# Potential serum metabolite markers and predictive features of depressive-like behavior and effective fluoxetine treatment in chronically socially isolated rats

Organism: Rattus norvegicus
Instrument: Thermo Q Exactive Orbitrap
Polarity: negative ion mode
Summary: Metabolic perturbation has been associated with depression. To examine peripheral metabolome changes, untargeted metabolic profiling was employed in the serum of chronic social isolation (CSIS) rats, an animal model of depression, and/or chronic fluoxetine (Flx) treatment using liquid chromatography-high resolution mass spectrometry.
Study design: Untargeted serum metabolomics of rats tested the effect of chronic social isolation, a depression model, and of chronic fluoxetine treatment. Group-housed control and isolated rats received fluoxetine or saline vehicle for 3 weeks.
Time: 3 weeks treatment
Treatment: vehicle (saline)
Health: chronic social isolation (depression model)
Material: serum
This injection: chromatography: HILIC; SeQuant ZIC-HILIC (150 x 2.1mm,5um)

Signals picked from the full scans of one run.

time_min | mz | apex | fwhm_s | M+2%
12.21 | 68.014 | 1.3e4 | 123 | -
12.26 | 189.014 | 3.2e5 | 16 | -
12.26 | 199.970 | 2.3e5 | 10 | -
12.26 | 262.054 | 9.2e4 | 16 | -
12.26 | 171.078 | 5.5e4 | 16 | -
12.26 | 176.057 | 5.4e4 | 13 | -
12.26 | 275.087 | 5.2e4 | 13 | -
12.26 | 112.053 | 3.5e4 | 33 | -
12.26 | 250.093 | 3.3e4 | 20 | -
12.32 | 200.018 | 2.5e5 | 13 | -
12.32 | 247.094 | 2.0e5 | 13 | -
12.32 | 88.041 | 2.0e5 | 17 | -
12.32 | 115.005 | 7.4e4 | 17 | -
12.32 | 96.010 | 7.0e4 | 122 | -
12.32 | 176.021 | 4.8e4 | 27 | -
12.32 | 205.029 | 3.9e4 | 13 | -
12.32 | 269.076 | 3.5e4 | 10 | -
12.32 | 134.001 | 1.7e4 | 86 | -
12.32 | 122.001 | 1.7e4 | 182 | -
12.32 | 124.042 | 1.5e4 | 109 | -
12.37 | 89.029 | 2.3e5 | 17 | -
12.37 | 222.000 | 1.8e5 | 13 | -
12.37 | 128.961 | 1.2e5 | 106 | -
12.37 | 66.010 | 8.7e4 | 36 | -
12.37 | 219.099 | 6.3e4 | 13 | -
12.37 | 357.974 | 2.5e4 | 10 | -
12.37 | 251.077 | 2.2e4 | 73 | -
12.43 | 86.000 | 2.5e5 | 83 | -
12.43 | 160.023 | 1.2e4 | 14 | -
12.43 | 124.016 | 1.0e4 | 86 | -
12.49 | 162.078 | 1.7e5 | 10 | -
12.49 | 452.922 | 2.6e4 | 17 | -
12.49 | 428.961 | 1.5e4 | 14 | -
12.49 | 238.950 | 1.2e4 | 14 | -
12.49 | 130.959 | 1.2e4 | 20 | -
12.49 | 264.934 | 9.7e3 | 86 | -
12.54 | 174.003 | 3.7e5 | 20 | -
12.54 | 118.052 | 3.1e5 | 76 | -
12.54 | 201.039 | 2.9e5 | 20 | -
12.54 | 132.869 | 2.3e5 | 17 | -
12.54 | 227.104 | 2.1e5 | 20 | -
12.54 | 269.088 | 1.7e5 | 27 | -
12.54 | 129.977 | 9.8e4 | 24 | -
12.54 | 66.010 | 9.2e4 | 33 | -
12.54 | 155.875 | 8.7e4 | 20 | -
12.54 | 307.115 | 7.3e4 | 37 | -
12.54 | 89.003 | 6.6e4 | 43 | -
12.54 | 247.044 | 4.7e4 | 30 | -
12.54 | 146.984 | 4.0e4 | 20 | -
12.54 | 540.330 | 3.2e4 | 152 | -
12.54 | 138.032 | 3.2e4 | 30 | -
12.54 | 292.987 | 3.0e4 | 17 | -
12.54 | 119.948 | 2.5e4 | 17 | -
12.54 | 230.065 | 2.3e4 | 14 | -
12.54 | 360.974 | 2.2e4 | 17 | -
12.54 | 178.881 | 2.1e4 | 70 | -
12.54 | 307.065 | 1.9e4 | 20 | -
12.54 | 277.054 | 1.8e4 | 20 | -
12.54 | 204.048 | 1.8e4 | 17 | -
12.54 | 295.091 | 1.7e4 | 10 | -
12.54 | 293.049 | 1.4e4 | 17 | -
12.54 | 191.995 | 1.2e4 | 77 | -
12.54 | 126.906 | 1.1e4 | 20 | -
12.54 | 148.981 | 1.0e4 | 17 | -
12.54 | 326.903 | 9.2e3 | 17 | -
12.54 | 375.102 | 9.2e3 | 20 | -
12.54 | 142.983 | 8.4e3 | 20 | -
12.60 | 146.967 | 1.6e5 | 20 | -
12.60 | 400.112 | 3.8e4 | 17 | -
12.60 | 300.193 | 2.9e4 | 33 | -
12.60 | 281.108 | 2.7e4 | 14 | -
12.60 | 89.010 | 1.5e4 | 47 | -
12.60 | 98.908 | 1.3e4 | 90 | -
12.60 | 197.964 | 1.3e4 | 20 | -
12.60 | 211.914 | 8.2e3 | 14 | -
12.65 | 225.050 | 3.3e5 | 13 | -
12.65 | 141.068 | 1.0e5 | 13 | -
12.65 | 129.021 | 4.2e4 | 70 | -
12.65 | 324.094 | 1.0e4 | 50 | -
12.71 | 171.948 | 5.1e4 | 67 | -
12.71 | 99.927 | 2.6e4 | 63 | -
12.71 | 173.963 | 1.7e4 | 73 | -
12.71 | 173.119 | 7.6e3 | 27 | -
12.76 | 75.009 | 4.6e5 | 33 | -
12.76 | 231.932 | 4.5e5 | 13 | -
12.76 | 133.015 | 3.8e5 | 13 | -
12.76 | 175.073 | 3.5e5 | 13 | -
12.76 | 175.087 | 3.4e5 | 13 | -
12.76 | 132.081 | 2.9e5 | 13 | -
12.76 | 237.084 | 2.6e5 | 13 | -
12.76 | 157.063 | 2.3e5 | 13 | -
12.76 | 147.031 | 2.3e5 | 13 | -
12.76 | 235.926 | 1.5e5 | 13 | -
12.76 | 210.066 | 1.5e5 | 13 | -
12.76 | 220.094 | 1.4e5 | 13 | -
12.76 | 114.057 | 1.0e5 | 10 | -
12.76 | 439.153 | 8.1e4 | 13 | -
12.76 | 102.950 | 8.0e4 | 13 | -
12.76 | 89.047 | 7.1e4 | 63 | -
12.76 | 632.204 | 6.9e4 | 20 | -
12.76 | 264.120 | 6.6e4 | 13 | -
12.76 | 361.022 | 6.2e4 | 10 | -
12.76 | 469.780 | 5.7e4 | 27 | -
12.76 | 187.943 | 5.0e4 | 13 | -
12.76 | 232.931 | 4.9e4 | 27 | -
12.76 | 212.062 | 4.9e4 | 13 | -
12.76 | 258.050 | 4.9e4 | 13 | -
12.76 | 188.934 | 4.8e4 | 13 | -
12.76 | 286.102 | 4.5e4 | 16 | -
12.76 | 89.003 | 3.8e4 | 53 | -
12.76 | 288.081 | 3.6e4 | 13 | -
12.76 | 362.875 | 3.5e4 | 23 | -
12.76 | 507.140 | 3.0e4 | 13 | -
12.76 | 148.992 | 2.9e4 | 20 | -
12.76 | 148.920 | 2.6e4 | 16 | -
12.76 | 229.953 | 2.2e4 | 20 | -
12.76 | 150.050 | 2.1e4 | 20 | -
12.76 | 142.052 | 1.7e4 | 182 | -
12.76 | 114.935 | 1.6e4 | 50 | -
12.76 | 89.037 | 1.5e4 | 27 | -
12.76 | 234.044 | 1.5e4 | 13 | -
12.76 | 354.151 | 1.4e4 | 16 | -
12.76 | 329.108 | 1.4e4 | 13 | -
12.76 | 123.010 | 1.4e4 | 43 | -
12.76 | 233.930 | 1.3e4 | 37 | -
12.76 | 89.007 | 1.3e4 | 53 | -
12.76 | 155.953 | 1.2e4 | 37 | -
12.76 | 121.042 | 1.0e4 | 57 | -
12.82 | 103.041 | 4.9e5 | 57 | -
12.82 | 286.060 | 1.5e5 | 27 | -
12.82 | 221.013 | 8.6e4 | 56 | -
12.82 | 310.063 | 8.1e4 | 20 | -
12.82 | 259.066 | 5.9e4 | 16 | -
12.82 | 187.043 | 4.2e4 | 16 | -
12.82 | 284.125 | 2.2e4 | 16 | -
12.82 | 121.006 | 1.1e4 | 86 | -
12.82 | 132.076 | 1.1e4 | 50 | -
12.82 | 128.054 | 1.1e4 | 37 | -
12.82 | 802.561 | 1.0e4 | 66 | -
12.82 | 154.052 | 9.4e3 | 33 | -
12.87 | 101.025 | 3.6e5 | 37 | -
12.87 | 378.051 | 2.5e4 | 23 | -
12.87 | 146.026 | 8.5e3 | 33 | -
12.87 | 123.029 | 8.4e3 | 30 | -
12.93 | 61.988 | 3.9e5 | 20 | -
12.93 | 132.869 | 2.7e5 | 13 | -
12.93 | 181.030 | 1.5e5 | 13 | -
12.93 | 269.088 | 1.3e5 | 50 | -
12.93 | 97.013 | 9.5e4 | 10 | -
12.93 | 77.016 | 1.5e4 | 33 | -
12.93 | 833.376 | 1.1e4 | 20 | -
12.98 | 268.086 | 1.1e5 | 13 | -
12.98 | 89.046 | 4.2e4 | 13 | -
12.98 | 218.964 | 2.7e4 | 93 | -
12.98 | 234.023 | 1.0e4 | 56 | -
12.98 | 354.045 | 9.3e3 | 23 | -
12.98 | 308.996 | 8.9e3 | 50 | -
13.04 | 75.009 | 4.1e5 | 76 | -
13.04 | 401.215 | 4.0e5 | 13 | -
13.04 | 303.131 | 2.3e5 | 13 | -
13.04 | 296.086 | 1.6e5 | 13 | -
13.04 | 282.036 | 8.3e4 | 13 | -
13.04 | 243.968 | 7.2e4 | 76 | -
13.04 | 549.167 | 5.2e4 | 13 | -
13.04 | 364.074 | 3.8e4 | 10 | -
13.04 | 178.073 | 3.5e4 | 17 | -
13.04 | 280.028 | 3.2e4 | 80 | -
13.04 | 423.197 | 2.6e4 | 13 | -
13.04 | 256.094 | 2.5e4 | 13 | -
13.04 | 306.999 | 9.7e3 | 27 | -
13.04 | 178.045 | 7.6e3 | 40 | -
13.10 | 233.078 | 4.0e5 | 13 | -
13.10 | 220.008 | 6.3e4 | 60 | -
13.10 | 255.060 | 4.9e4 | 13 | -
13.10 | 266.088 | 2.4e4 | 27 | -
13.10 | 250.018 | 2.2e4 | 56 | -
13.10 | 312.130 | 1.3e4 | 40 | -
13.10 | 832.875 | 1.2e4 | 27 | -
13.10 | 265.104 | 1.2e4 | 23 | -
13.10 | 171.987 | 1.0e4 | 56 | -
13.10 | 95.026 | 1.0e4 | 63 | -
13.10 | 433.236 | 9.1e3 | 56 | -
13.10 | 135.021 | 7.7e3 | 80 | -
13.15 | 126.937 | 3.2e5 | 33 | -
13.15 | 157.013 | 3.0e5 | 176 | -
13.15 | 135.972 | 3.3e4 | 103 | -
13.15 | 242.052 | 3.2e4 | 60 | -
13.15 | 236.078 | 2.6e4 | 17 | -
13.15 | 360.974 | 2.2e4 | 46 | -
13.15 | 307.064 | 1.8e4 | 80 | -
13.15 | 309.130 | 1.7e4 | 17 | -
13.15 | 277.054 | 1.2e4 | 83 | -
13.15 | 267.072 | 1.1e4 | 57 | -
13.15 | 529.754 | 1.1e4 | 46 | -
13.15 | 222.000 | 1.1e4 | 46 | -
13.15 | 387.114 | 1.0e4 | 30 | -
13.15 | 233.028 | 9.4e3 | 80 | -
13.15 | 240.947 | 9.4e3 | 27 | -
13.21 | 131.047 | 9.3e4 | 17 | -
13.21 | 293.081 | 5.0e4 | 10 | -
13.21 | 189.052 | 3.2e4 | 17 | -
13.21 | 660.710 | 2.5e4 | 33 | -
13.21 | 148.045 | 2.3e4 | 143 | -
13.21 | 645.802 | 1.4e4 | 27 | -
13.21 | 132.068 | 1.0e4 | 43 | -
13.21 | 282.094 | 1.0e4 | 20 | -
13.21 | 269.026 | 1.0e4 | 53 | -
13.21 | 201.052 | 9.8e3 | 17 | -
13.21 | 541.334 | 9.0e3 | 56 | -
13.26 | 66.010 | 7.2e4 | 46 | -
13.26 | 293.049 | 1.2e4 | 56 | -
13.26 | 123.021 | 8.0e3 | 175 | -
13.32 | 103.041 | 4.4e5 | 17 | -
13.32 | 172.959 | 5.6e4 | 109 | -
13.32 | 262.989 | 5.1e4 | 80 | -
13.32 | 126.906 | 1.3e4 | 50 | -
13.37 | 275.032 | 3.1e5 | 13 | -
13.37 | 124.009 | 8.7e4 | 13 | -
13.37 | 343.019 | 6.7e4 | 13 | -
13.37 | 314.019 | 6.6e4 | 17 | -
13.37 | 296.008 | 3.9e4 | 10 | -
13.37 | 154.948 | 3.0e4 | 60 | -
13.37 | 259.013 | 2.4e4 | 13 | -
13.37 | 160.898 | 2.3e4 | 60 | -
13.37 | 112.983 | 2.3e4 | 60 | -
13.37 | 208.935 | 1.8e4 | 50 | -
13.37 | 235.954 | 1.4e4 | 50 | -
13.37 | 232.925 | 1.4e4 | 56 | -
13.37 | 258.075 | 1.4e4 | 20 | -
13.37 | 336.141 | 1.3e4 | 26 | -
13.37 | 164.892 | 8.8e3 | 53 | -
13.37 | 130.959 | 8.7e3 | 96 | -
13.37 | 128.073 | 8.6e3 | 69 | -
13.43 | 61.988 | 5.0e5 | 36 | -
13.43 | 132.869 | 4.9e5 | 46 | -
13.43 | 101.025 | 3.7e5 | 53 | -
13.43 | 129.057 | 2.4e5 | 46 | -
13.43 | 696.327 | 1.4e5 | 13 | -
13.43 | 118.905 | 1.4e5 | 113 | -
13.43 | 71.014 | 1.2e5 | 63 | -
13.43 | 239.035 | 1.1e5 | 13 | -
13.43 | 235.926 | 8.5e4 | 17 | -
13.43 | 336.859 | 5.6e4 | 17 | -
13.43 | 241.131 | 3.3e4 | 13 | -
13.43 | 160.843 | 3.1e4 | 33 | -
13.43 | 352.853 | 2.9e4 | 30 | -
13.43 | 286.177 | 2.7e4 | 17 | -
13.43 | 126.882 | 1.9e4 | 20 | -
13.43 | 180.901 | 1.9e4 | 20 | -
13.43 | 127.004 | 1.1e4 | 63 | -
13.43 | 204.945 | 1.1e4 | 23 | -
13.43 | 115.022 | 9.9e3 | 60 | -
13.43 | 197.023 | 8.1e3 | 53 | -
13.43 | 187.862 | 7.3e3 | 23 | -
13.48 | 580.278 | 2.2e5 | 20 | -
13.48 | 260.089 | 4.0e4 | 13 | -
13.48 | 292.987 | 3.2e4 | 46 | -
13.48 | 666.321 | 2.3e4 | 17 | -
13.48 | 147.042 | 2.2e4 | 13 | -
13.48 | 121.945 | 1.7e4 | 56 | -
13.48 | 145.943 | 1.5e4 | 228 | -
13.48 | 326.903 | 1.3e4 | 56 | -
13.48 | 94.982 | 8.6e3 | 20 | -
13.48 | 109.031 | 8.3e3 | 17 | -
13.48 | 121.072 | 8.2e3 | 165 | -
13.48 | 63.993 | 7.6e3 | 50 | -
13.54 | 132.869 | 3.3e5 | 20 | -
13.54 | 89.047 | 5.9e4 | 17 | -
13.54 | 188.987 | 4.7e4 | 20 | -
13.54 | 648.200 | 3.4e4 | 20 | -
13.54 | 290.925 | 1.7e4 | 17 | -
13.54 | 175.006 | 1.4e4 | 36 | -
13.54 | 177.013 | 1.1e4 | 56 | -
13.59 | 630.803 | 3.9e5 | 17 | -
13.59 | 197.964 | 2.4e4 | 56 | -
13.59 | 162.840 | 2.3e4 | 30 | -
13.59 | 384.935 | 1.5e4 | 60 | -
13.59 | 641.793 | 1.3e4 | 13 | -
13.59 | 394.890 | 1.0e4 | 53 | -
13.59 | 591.269 | 8.7e3 | 20 | -
13.59 | 238.932 | 8.6e3 | 50 | -
13.65 | 126.937 | 3.6e5 | 26 | -
13.65 | 89.003 | 6.9e4 | 26 | -
13.65 | 307.115 | 5.2e4 | 17 | -
13.65 | 119.948 | 4.4e4 | 56 | -
13.65 | 110.987 | 2.3e4 | 33 | -
13.65 | 148.981 | 2.0e4 | 60 | -
13.65 | 211.914 | 1.8e4 | 53 | -
13.65 | 166.015 | 1.7e4 | 199 | -
13.65 | 94.926 | 1.5e4 | 43 | -
13.65 | 217.083 | 1.4e4 | 36 | -
13.65 | 213.911 | 1.4e4 | 56 | -
13.65 | 337.013 | 1.4e4 | 26 | -
13.65 | 154.997 | 1.1e4 | 33 | -
13.65 | 405.000 | 9.7e3 | 50 | -
13.65 | 122.900 | 9.6e3 | 60 | -
13.65 | 170.872 | 8.8e3 | 40 | -
13.65 | 116.045 | 7.4e3 | 50 | -
13.70 | 146.967 | 3.4e5 | 56 | -
13.70 | 775.362 | 2.2e5 | 17 | -
13.70 | 215.033 | 4.0e4 | 69 | -
13.70 | 112.991 | 2.1e4 | 43 | -
13.70 | 92.929 | 2.1e4 | 60 | -
13.70 | 69.009 | 1.7e4 | 70 | -
13.70 | 187.009 | 1.6e4 | 76 | -
13.70 | 306.919 | 9.6e3 | 53 | -
13.70 | 118.060 | 8.2e3 | 93 | -
13.76 | 86.000 | 1.7e5 | 13 | -
13.76 | 258.039 | 9.3e4 | 17 | -
13.76 | 161.058 | 6.5e4 | 13 | -
13.76 | 146.984 | 5.0e4 | 60 | -
13.76 | 259.120 | 1.2e4 | 26 | -
13.76 | 256.937 | 8.1e3 | 17 | -
13.81 | 89.012 | 1.6e4 | 20 | -
13.87 | 333.059 | 1.1e5 | 13 | -
13.87 | 215.010 | 8.4e3 | 63 | -
13.92 | 129.057 | 2.6e5 | 17 | -
13.92 | 356.099 | 7.0e4 | 13 | -
13.92 | 140.987 | 5.2e4 | 242 | -
13.92 | 319.091 | 5.1e4 | 20 | -
13.92 | 89.034 | 4.3e4 | 20 | -
13.92 | 77.016 | 1.6e4 | 23 | -
13.92 | 261.059 | 1.0e4 | 17 | -
13.92 | 221.155 | 9.2e3 | 76 | -
13.98 | 559.204 | 4.6e5 | 13 | -
13.98 | 370.088 | 3.3e5 | 20 | -
13.98 | 346.127 | 1.8e5 | 17 | -
13.98 | 627.191 | 9.8e4 | 13 | -
13.98 | 292.072 | 9.7e4 | 17 | -
13.98 | 89.003 | 6.4e4 | 20 | -
13.98 | 816.308 | 6.2e4 | 13 | -
13.98 | 168.044 | 4.8e4 | 13 | -
13.98 | 75.527 | 4.6e4 | 13 | -
13.98 | 152.997 | 3.8e4 | 20 | -
13.98 | 163.909 | 3.7e4 | 23 | -
13.98 | 78.958 | 3.6e4 | 13 | -
13.98 | 695.179 | 3.5e4 | 17 | -
13.98 | 89.016 | 3.4e4 | 26 | -
13.98 | 294.069 | 2.8e4 | 20 | -
13.98 | 171.007 | 2.5e4 | 17 | -
13.98 | 448.031 | 2.5e4 | 13 | -
13.98 | 402.025 | 2.5e4 | 13 | -
13.98 | 186.924 | 2.4e4 | 23 | -
13.98 | 165.907 | 2.1e4 | 23 | -
13.98 | 98.908 | 1.7e4 | 17 | -
13.98 | 425.964 | 1.6e4 | 13 | -
13.98 | 469.781 | 1.5e4 | 20 | -
13.98 | 603.230 | 1.5e4 | 13 | -
13.98 | 671.218 | 1.4e4 | 13 | -
13.98 | 185.119 | 1.1e4 | 50 | -
13.98 | 188.921 | 1.0e4 | 23 | -
13.98 | 207.932 | 9.7e3 | 23 | -
13.98 | 360.059 | 9.5e3 | 23 | -
13.98 | 172.063 | 9.2e3 | 50 | -
13.98 | 152.036 | 8.9e3 | 53 | -
13.98 | 348.859 | 8.8e3 | 30 | -
14.03 | 201.039 | 3.6e5 | 30 | -
14.03 | 438.076 | 5.6e4 | 23 | -
14.03 | 204.049 | 2.5e4 | 26 | -
14.03 | 414.114 | 1.9e4 | 23 | -
14.03 | 739.205 | 9.9e3 | 17 | -
14.03 | 127.004 | 8.8e3 | 70 | -
14.09 | 103.041 | 4.7e5 | 66 | -
14.09 | 126.937 | 3.7e5 | 36 | -
14.09 | 155.875 | 1.6e5 | 93 | -
14.09 | 155.047 | 2.7e4 | 86 | -
14.09 | 232.094 | 2.3e4 | 23 | -
14.09 | 199.023 | 9.1e3 | 50 | -
14.14 | 129.057 | 2.8e5 | 27 | -
14.14 | 157.873 | 9.0e4 | 83 | -
14.14 | 89.048 | 6.6e4 | 27 | -
14.14 | 185.013 | 2.5e4 | 60 | -
14.14 | 159.870 | 2.4e4 | 79 | -
14.14 | 506.063 | 1.5e4 | 33 | -
14.14 | 77.016 | 1.5e4 | 33 | -
14.14 | 180.924 | 1.4e4 | 133 | -
14.20 | 135.031 | 3.7e5 | 46 | -
14.20 | 174.003 | 3.6e5 | 103 | -
14.20 | 101.025 | 3.2e5 | 23 | -
14.20 | 129.977 | 7.1e4 | 103 | -
14.20 | 89.002 | 5.6e4 | 30 | -
14.20 | 220.008 | 3.3e4 | 40 | -
14.20 | 195.993 | 2.9e4 | 33 | -
14.20 | 152.003 | 1.7e4 | 43 | -
14.20 | 166.052 | 1.1e4 | 46 | -
14.20 | 306.999 | 7.4e3 | 33 | -
14.25 | 71.014 | 1.1e5 | 46 | -
14.25 | 237.055 | 7.3e4 | 13 | -
14.25 | 124.009 | 5.0e4 | 30 | -
14.25 | 187.009 | 1.7e4 | 50 | -
14.25 | 240.947 | 1.2e4 | 63 | -
14.25 | 280.028 | 1.1e4 | 40 | -
14.25 | 293.049 | 1.0e4 | 99 | -
14.25 | 217.975 | 8.1e3 | 27 | -
14.25 | 229.937 | 8.0e3 | 139 | -
14.31 | 116.908 | 1.5e5 | 26 | -
14.31 | 215.033 | 3.8e4 | 103 | -
14.31 | 242.052 | 2.8e4 | 113 | -
14.31 | 154.949 | 1.6e4 | 56 | -
14.31 | 194.104 | 1.3e4 | 106 | -
